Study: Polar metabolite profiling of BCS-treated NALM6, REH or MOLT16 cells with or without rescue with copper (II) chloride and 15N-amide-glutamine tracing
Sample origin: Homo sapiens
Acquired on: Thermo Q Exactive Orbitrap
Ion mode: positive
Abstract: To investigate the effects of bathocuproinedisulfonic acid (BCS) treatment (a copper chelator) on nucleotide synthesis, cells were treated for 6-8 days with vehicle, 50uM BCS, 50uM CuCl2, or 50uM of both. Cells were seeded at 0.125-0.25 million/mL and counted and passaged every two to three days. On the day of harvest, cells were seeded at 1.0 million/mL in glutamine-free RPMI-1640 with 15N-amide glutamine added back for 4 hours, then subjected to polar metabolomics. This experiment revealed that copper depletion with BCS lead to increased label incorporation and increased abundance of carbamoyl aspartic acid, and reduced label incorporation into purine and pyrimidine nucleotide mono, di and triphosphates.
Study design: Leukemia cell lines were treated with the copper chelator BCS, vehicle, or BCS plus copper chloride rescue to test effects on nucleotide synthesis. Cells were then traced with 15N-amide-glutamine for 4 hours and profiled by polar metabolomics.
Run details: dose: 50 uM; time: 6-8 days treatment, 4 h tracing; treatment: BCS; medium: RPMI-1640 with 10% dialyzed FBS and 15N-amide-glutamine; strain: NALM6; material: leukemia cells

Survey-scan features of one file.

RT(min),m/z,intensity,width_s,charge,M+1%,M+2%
8.52,202.035,6.3e6,12,1,8,1
8.55,257.076,1.4e6,15,1,13,-
8.55,165.087,1.3e6,22,1,5,-
8.62,219.097,2.9e6,16,1,9,-
8.62,232.042,2.2e6,13,1,6,-
8.62,148.061,1.7e6,22,-,-,-
8.62,147.029,1.5e6,13,-,-,-
8.62,166.071,8.0e5,30,-,-,-
8.62,469.038,6.7e5,9,-,-,-
8.64,212.095,5.8e6,31,1,8,5
8.64,174.040,3.1e6,18,1,6,-
8.64,133.069,2.2e6,6,-,-,-
8.64,190.035,2.0e6,67,1,8,-
8.64,338.049,1.3e6,12,-,-,-
8.64,344.107,1.2e6,10,1,13,-
8.64,194.066,1.2e6,16,1,7,-
8.64,74.060,9.8e5,6,-,-,-
8.64,191.066,7.7e5,47,-,-,-
8.64,336.052,6.9e5,12,-,-,-
8.64,210.061,6.8e5,16,-,-,-
8.64,209.077,6.6e5,25,-,-,-
8.67,711.065,2.9e6,12,1,9,-
8.67,717.057,1.7e6,12,1,7,50
8.67,340.045,1.2e6,12,-,-,-
8.69,713.062,3.6e6,12,1,8,85
8.69,709.068,1.6e6,12,-,-,-
8.69,446.052,7.5e5,12,-,-,-
8.69,444.055,7.0e5,10,-,-,-
8.72,125.076,7.1e6,9,-,-,-
8.72,124.087,2.6e6,6,-,-,-
8.72,412.116,2.1e6,7,1,16,-
8.72,215.066,1.7e6,13,1,9,-
8.72,114.055,6.7e5,13,-,-,-
8.72,310.112,6.6e5,12,-,-,-
8.74,132.066,8.0e7,10,1,6,1
8.74,120.066,1.6e7,12,1,4,-
8.74,203.066,1.6e7,13,1,7,-
8.74,233.076,6.4e6,12,1,9,-
8.74,102.055,3.7e6,13,1,4,-
8.74,86.060,2.4e6,9,-,-,-
8.74,74.096,1.3e6,10,-,-,-
8.74,74.060,1.3e6,7,-,-,-
8.74,106.086,9.4e5,9,-,-,-
8.74,107.065,7.5e5,10,-,-,-
8.74,362.082,6.7e5,10,-,-,-
8.77,132.076,1.6e8,13,1,5,-
8.77,441.161,1.2e7,12,1,20,3
8.77,133.074,1.7e6,12,-,-,-
8.77,225.048,1.1e6,13,-,-,-
8.79,258.109,1.5e8,18,1,9,1
8.79,184.073,1.0e6,19,1,8,5
8.82,104.107,3.3e6,9,-,-,-
8.82,90.055,2.1e6,9,-,-,-
8.82,132.082,9.7e5,13,1,17,77
8.82,98.071,8.7e5,12,-,-,-
8.84,280.091,2.1e6,15,1,12,-
8.84,258.123,1.1e6,16,-,-,-
8.84,125.000,8.8e5,6,-,-,-
8.87,258.097,8.4e5,18,-,-,-
8.89,666.130,9.9e5,13,1,26,6
8.94,90.055,2.7e6,10,1,3,-
8.94,94.062,1.7e6,12,-,-,-
8.96,120.066,1.8e6,21,-,-,-
9.01,170.058,5.8e6,13,1,4,-
9.01,148.061,1.5e6,9,-,-,-
9.01,120.066,1.4e6,4,-,-,-
9.01,329.144,1.3e6,15,1,13,9
9.01,355.066,8.0e5,28,-,-,-
9.01,232.042,7.8e5,13,-,-,-
9.04,348.068,2.0e6,12,1,8,13
9.06,98.071,2.8e6,7,-,-,-
9.09,104.107,1.5e7,13,1,4,-
9.09,147.077,3.0e6,6,-,-,-
9.09,146.093,1.6e6,12,1,5,-
9.09,74.096,1.4e6,21,-,-,-
9.09,83.060,6.8e5,16,-,-,-
9.11,664.114,6.6e6,10,1,25,-
9.14,84.044,8.4e6,7,1,6,-
9.14,123.055,1.0e6,13,-,-,-
9.19,148.073,2.5e8,10,1,0,1
9.19,130.050,1.6e8,18,1,0,-
9.19,126.022,2.0e7,13,1,2,5
9.19,149.077,1.4e7,9,1,1,-
9.19,131.053,8.5e6,18,-,-,-
9.19,124.087,7.7e6,7,1,6,-
9.19,147.077,7.0e6,6,1,8,15
9.19,102.055,1.6e6,19,-,-,-
9.19,110.027,1.0e6,13,-,-,-
9.19,251.036,8.8e5,7,-,-,-
9.21,171.076,6.3e6,18,1,7,-
9.21,102.068,4.1e6,7,-,-,-
9.24,98.071,2.3e6,7,-,-,-
9.28,130.046,8.1e5,9,-,-,-
9.31,131.047,4.0e7,16,1,6,1
9.31,233.076,2.6e6,16,1,9,-
9.31,129.018,1.5e6,18,-,-,-
9.31,130.045,1.2e6,12,-,-,-
9.31,132.054,8.8e5,18,-,-,-
9.33,104.107,3.9e6,6,-,-,-
9.33,87.055,1.1e6,4,-,-,-
9.33,368.080,6.7e5,6,-,-,-
9.43,133.061,3.8e7,12,1,4,1
9.43,87.055,2.8e6,9,1,3,-
9.43,116.034,1.6e6,10,-,-,-
9.43,120.066,9.8e5,18,-,-,-
9.43,493.110,8.8e5,10,1,17,-
9.43,98.071,7.3e5,6,-,-,-
9.43,90.055,7.2e5,13,-,-,-
9.46,333.085,1.7e7,16,1,11,4
9.46,263.086,1.6e7,10,1,10,2
9.46,177.039,1.0e7,18,1,6,1
9.46,361.056,7.6e6,15,1,14,3
9.46,378.082,2.7e6,15,1,13,3
9.46,141.018,2.3e6,18,-,-,-
9.46,192.050,2.3e6,15,1,7,-
9.46,360.059,1.9e6,15,-,-,-
9.46,194.066,1.9e6,18,1,9,-
9.46,245.076,1.6e6,10,1,8,-
9.46,174.040,1.4e6,37,1,9,-
9.46,382.041,1.4e6,9,-,-,-
9.46,232.042,1.2e6,10,1,7,-
9.46,199.022,9.9e5,12,-,-,-
9.46,210.061,8.3e5,13,-,-,-
9.46,95.013,8.2e5,18,-,-,-
9.46,166.071,7.0e5,16,-,-,-
9.46,377.086,6.7e5,15,-,-,-
9.48,383.037,5.7e6,9,1,13,3
9.48,106.050,2.1e6,15,-,-,-
9.48,191.066,2.0e6,10,1,6,-
9.48,336.089,2.0e6,12,1,9,-
9.48,294.081,1.8e6,9,1,9,-
9.48,347.070,1.2e6,10,-,-,-
9.48,104.071,9.5e5,13,-,-,-
9.48,250.091,7.9e5,10,-,-,-
9.48,399.011,6.7e5,9,1,16,-
9.50,224.076,3.1e6,10,1,7,-
9.53,148.065,8.2e5,16,-,-,-
9.55,508.110,1.4e6,9,1,18,-
9.58,148.061,2.0e8,10,1,6,1
9.58,84.044,1.1e7,10,1,4,-
9.58,102.055,8.9e6,9,1,4,-
9.58,154.074,2.8e6,10,-,-,-
9.58,149.058,1.2e6,10,-,-,-
9.58,76.039,1.1e6,10,-,-,-
9.58,131.034,8.2e5,16,-,-,-
9.58,355.066,7.8e5,10,-,-,-
9.60,206.055,1.5e6,15,-,-,-
9.60,136.064,8.1e5,12,-,-,-
9.60,130.046,7.4e5,7,-,-,-
9.60,130.045,6.7e5,12,-,-,-
9.70,124.087,2.7e7,6,1,7,-
9.72,84.044,8.6e6,7,-,-,-
9.72,180.087,3.8e6,7,1,7,-
9.72,216.063,1.6e6,15,1,6,-
9.72,118.061,9.5e5,16,-,-,-
9.72,83.060,8.9e5,34,-,-,-
9.75,184.073,1.0e8,16,1,5,1
9.75,162.076,9.3e6,18,1,6,-
9.75,148.073,5.9e6,13,-,-,-
9.75,399.142,3.0e6,15,1,14,20
9.75,262.049,2.4e6,7,-,-,-
9.75,144.066,1.5e6,19,1,8,-
9.75,118.086,1.4e6,7,-,-,-
9.75,74.096,1.4e6,10,1,6,-
9.75,367.137,1.3e6,13,1,11,-
9.75,125.000,8.5e5,16,-,-,-
9.77,220.081,7.2e5,32,1,13,-
9.80,688.130,8.2e5,6,1,22,-
9.82,124.087,3.8e7,6,-,-,-
9.82,98.071,1.1e7,6,1,6,-
9.82,81.045,7.5e5,6,-,-,-
9.90,166.071,6.4e6,4,-,-,-
9.90,475.094,1.2e6,10,1,20,-
9.90,491.090,8.6e5,7,1,20,-
9.95,139.055,1.1e6,7,-,-,-
9.97,184.073,9.7e7,23,1,5,1
9.97,505.069,7.1e7,9,1,20,8
9.97,173.021,3.2e7,9,1,4,1
9.97,98.984,8.9e6,9,-,-,-
9.97,148.073,8.8e6,13,1,6,-
9.97,508.072,8.2e6,9,1,16,8
9.97,162.076,6.5e6,13,1,7,-
9.97,263.086,4.8e6,12,1,9,-
9.97,195.003,4.0e6,12,-,-,-
9.97,345.033,3.8e6,7,1,6,-
9.97,140.011,3.2e6,9,-,-,-
9.97,131.047,2.0e6,32,-,-,-
9.97,527.051,1.8e6,10,1,24,11
9.97,419.080,1.7e6,10,1,16,-
9.97,306.074,1.3e6,9,1,14,-
9.97,74.096,1.2e6,7,-,-,-
9.97,320.072,1.1e6,10,1,12,-
9.97,144.066,9.5e5,34,-,-,-
9.97,367.014,8.9e5,10,-,-,-
9.97,190.047,7.8e5,9,-,-,-
10.00,293.097,5.4e6,12,1,12,2
10.00,321.091,1.2e6,13,-,-,-
10.00,261.071,1.0e6,12,1,13,-
10.02,477.080,3.5e6,15,1,17,-
10.02,120.066,2.4e6,9,-,-,-
10.04,122.096,7.1e5,178,-,-,-
10.04,171.138,7.0e5,550,1,13,-
10.07,250.091,3.3e6,15,1,9,-
10.14,428.035,4.2e6,17,1,11,16
10.14,102.055,2.7e6,18,-,-,-
10.14,316.054,2.4e6,15,1,9,-
10.14,302.085,2.0e6,13,1,15,-
10.14,205.082,9.1e5,17,-,-,-
10.14,158.154,6.9e5,128,-,-,-
10.17,148.073,6.0e6,6,-,-,-
10.17,74.096,1.3e6,275,-,-,-
10.17,118.086,1.3e6,273,-,-,-
10.17,245.112,1.2e6,13,1,12,-
10.17,88.076,9.3e5,285,-,-,-
10.19,166.071,2.5e8,12,1,6,1
10.19,120.066,5.6e6,13,1,5,-
10.19,84.044,2.7e6,20,-,-,-
10.19,167.068,1.1e6,16,-,-,-
10.19,296.063,7.6e5,15,-,-,-
10.19,338.036,7.4e5,15,-,-,-
10.19,72.044,6.8e5,12,-,-,-
10.21,162.076,4.8e6,28,-,-,-
10.21,298.057,3.3e6,16,1,9,-
10.21,149.023,1.3e6,607,-,-,-
10.21,329.144,7.3e5,53,-,-,-
10.21,608.088,6.7e5,15,-,-,-
10.26,148.061,4.3e7,33,1,7,1
10.26,459.070,9.8e5,28,1,26,-
10.29,224.076,2.4e6,28,1,10,-
10.29,294.081,8.5e5,35,1,12,-
10.29,133.061,6.9e5,44,-,-,-
10.31,210.061,2.7e7,17,1,7,1
10.31,192.050,2.2e7,19,1,6,1
10.31,174.040,6.3e6,17,1,7,-
10.31,228.071,2.8e6,13,1,6,51
10.31,157.013,1.3e6,13,-,-,-
10.31,156.029,1.2e6,19,-,-,-
10.31,276.070,1.1e6,23,-,-,-
10.31,215.016,8.7e5,16,-,-,-
10.31,446.093,7.9e5,17,1,20,-
10.31,175.024,7.6e5,13,-,-,-
10.33,402.086,1.6e6,10,-,-,-
10.33,428.082,1.3e6,16,1,13,-
10.33,146.045,1.3e6,20,-,-,-
10.33,226.180,1.0e6,533,-,-,-
10.33,132.029,8.5e5,16,-,-,-
10.33,407.041,8.3e5,10,-,-,-
10.33,365.067,8.2e5,19,-,-,-
10.33,322.075,7.7e5,25,1,17,-
10.36,231.097,1.6e6,15,1,10,-
10.38,233.026,1.2e7,17,1,7,-
10.38,191.066,5.4e6,15,1,6,-
10.38,212.095,4.0e6,124,1,8,7
10.38,350.070,1.2e6,25,1,13,-
10.38,128.034,9.9e5,20,-,-,-
10.38,277.138,9.7e5,12,1,20,-
10.38,131.034,9.2e5,23,-,-,-
10.38,275.086,8.0e5,17,-,-,-
10.38,171.113,7.6e5,121,-,-,-
10.38,112.039,6.7e5,23,-,-,-
10.41,351.047,6.3e6,13,1,11,2
10.41,349.053,3.5e6,13,1,6,-
10.41,137.046,2.5e6,13,-,-,-
10.41,208.045,2.4e6,22,1,6,-
10.41,234.108,2.0e6,19,1,10,-
10.41,213.048,1.1e6,15,-,-,-
10.41,373.028,8.0e5,16,1,16,-
10.43,139.040,4.3e6,13,1,5,7
10.43,156.077,2.7e6,66,-,-,-
10.43,164.056,1.4e6,13,-,-,-
10.46,236.102,2.5e6,20,1,9,-
10.46,291.081,8.8e5,15,-,-,-
10.48,204.050,9.0e6,13,1,8,2
10.48,165.088,4.4e6,66,-,-,-
10.48,226.056,2.8e6,12,1,6,-
10.48,168.029,1.3e6,13,1,11,-
10.48,278.086,1.3e6,41,-,-,-
10.48,158.045,7.6e5,15,-,-,-
10.48,296.096,7.4e5,37,-,-,-
10.50,231.011,1.3e7,13,1,7,2
10.50,316.067,2.8e6,15,1,9,-
10.50,315.071,1.1e6,15,-,-,-
10.50,288.070,1.0e6,15,1,11,-
10.50,444.078,7.5e5,13,-,-,-
10.50,246.984,6.9e5,13,-,-,-
10.58,263.123,1.0e7,13,1,11,1
10.58,314.107,1.8e6,15,1,13,-
10.58,337.086,1.0e6,21,1,13,-
10.63,486.090,1.9e6,16,1,16,4
10.65,386.094,1.0e6,16,1,11,36
10.68,335.072,1.2e6,12,1,11,-
10.83,347.070,7.9e5,18,-,-,-
10.85,273.036,6.7e5,16,1,10,-
10.93,489.084,8.0e5,16,1,22,-
10.95,318.080,6.9e5,16,1,14,-
10.95,104.107,6.6e5,57,-,-,-
11.00,391.097,1.5e6,15,1,16,-
11.00,340.086,1.3e6,25,1,12,-
11.00,261.071,1.2e6,18,1,9,-
11.00,346.123,9.3e5,15,1,15,-
11.05,348.054,1.2e6,15,1,15,-
11.07,210.061,1.5e7,13,1,6,2
11.07,130.050,3.1e6,24,-,-,-
11.07,136.062,9.9e5,7,-,-,-
11.07,304.065,7.5e5,15,-,-,-
11.12,291.129,2.5e6,13,1,10,-
11.12,442.062,7.9e5,16,1,15,-
11.15,226.056,4.7e6,13,1,6,2
11.15,737.991,2.8e6,15,1,34,34
11.15,365.080,2.1e6,22,1,14,3
11.15,246.984,6.5e5,18,-,-,-
11.17,508.002,1.1e7,16,1,12,16
11.17,529.971,4.6e6,18,1,27,29
11.17,570.997,2.3e6,18,1,28,30
11.17,334.088,1.5e6,12,1,14,-
11.22,136.062,1.7e6,36,1,5,19
11.24,310.057,1.0e6,24,1,8,-
11.34,134.045,2.4e7,13,1,4,1
11.34,178.048,1.9e7,13,1,5,-
11.34,177.051,1.0e7,13,1,3,10
11.34,160.037,2.8e6,13,1,6,-
11.34,88.039,1.5e6,13,-,-,-
11.34,116.034,8.3e5,13,-,-,-
11.37,200.030,8.1e6,16,1,5,-
11.37,199.033,4.4e6,15,1,4,9
11.37,159.040,1.5e6,13,1,5,10
11.39,362.118,5.1e6,13,1,14,8
11.42,375.113,2.3e6,15,1,13,11
11.42,247.055,9.7e5,13,1,10,-
11.47,472.073,2.6e6,13,1,16,-
11.47,277.102,1.8e6,12,1,11,-
11.49,242.641,8.9e5,18,2,23,-
11.59,181.009,6.5e5,22,-,-,-
11.61,230.027,1.5e6,31,1,6,-
11.69,246.000,6.9e5,39,1,8,-
11.79,344.107,1.6e6,13,1,13,-
11.79,147.029,7.5e5,39,-,-,-
11.81,364.097,2.6e6,12,1,13,-
11.84,190.035,3.7e6,37,1,6,1
11.84,225.072,3.3e6,37,1,6,-
11.84,208.045,2.2e6,39,-,-,-
11.84,253.102,9.3e5,46,-,-,-
11.84,231.061,8.3e5,37,1,10,-
11.86,244.044,7.8e5,13,1,10,-
11.89,307.076,2.8e6,12,1,11,2
11.89,247.055,1.6e6,15,1,8,-
11.89,619.162,6.9e5,15,1,24,10
11.91,366.065,3.7e6,16,1,14,3
11.91,322.075,1.5e6,21,1,12,-
11.96,123.040,1.1e6,18,1,13,15
11.96,195.025,8.0e5,14,1,10,15
11.96,164.067,7.8e5,21,1,11,16
12.01,162.076,5.8e6,66,1,7,-
12.04,180.087,7.2e6,66,1,7,1
12.29,320.059,7.3e5,14,1,12,-
12.34,322.991,4.3e6,17,1,7,2
12.34,362.984,9.2e5,20,1,8,-
12.37,341.001,1.9e6,17,1,6,2
12.67,306.092,7.3e6,12,1,9,1
12.67,328.074,7.0e6,14,1,8,2
12.67,263.086,2.2e6,14,1,10,-
12.67,344.047,1.2e6,14,1,21,6
12.67,633.157,9.3e5,11,1,32,9
12.79,243.964,8.4e5,18,1,7,5
12.89,133.097,2.2e6,12,1,5,-
12.89,116.071,1.2e6,18,1,6,-
13.22,408.112,1.0e6,15,1,16,4
13.25,363.054,1.8e6,15,1,14,3
13.25,523.998,1.4e6,17,1,25,4
13.25,385.036,1.2e6,17,1,14,3
13.25,545.967,7.6e5,18,1,40,24
13.48,366.065,7.1e5,18,-,-,-
13.91,155.127,2.6e6,8,-,-,-
13.91,147.113,1.8e6,8,-,-,-
13.96,322.075,5.0e6,14,1,12,2
13.96,344.057,4.7e6,14,1,11,2
14.04,147.113,2.5e6,15,1,7,-
14.04,130.086,2.3e6,20,1,7,-
14.06,155.127,4.5e6,17,-,-,-
14.06,137.104,2.4e6,20,-,-,-
14.60,175.119,8.1e7,26,1,6,-
14.60,158.092,9.9e5,26,1,10,-
14.60,184.124,7.9e5,27,-,-,-
14.60,130.098,7.7e5,27,1,5,-
14.62,185.127,1.9e7,27,-,-,-
14.62,176.116,1.2e6,26,1,6,-
14.65,197.101,1.3e6,24,1,7,-
14.80,118.086,1.1e6,20,-,-,-
15.44,128.954,8.6e5,86,-,-,-
17.06,88.076,8.3e5,322,-,-,-
17.16,176.103,7.0e5,36,1,7,-
17.39,163.072,1.3e6,31,1,6,-
18.01,165.087,1.4e6,37,1,5,-
18.73,118.086,1.0e6,215,-,-,-
18.76,171.149,2.4e6,283,-,-,-
18.78,146.165,2.9e6,242,-,-,-
18.83,135.081,7.0e5,344,1,10,-
18.90,130.958,3.6e6,13,-,-,-
18.95,128.947,1.7e6,14,-,-,-
18.98,128.948,3.7e6,14,-,-,-
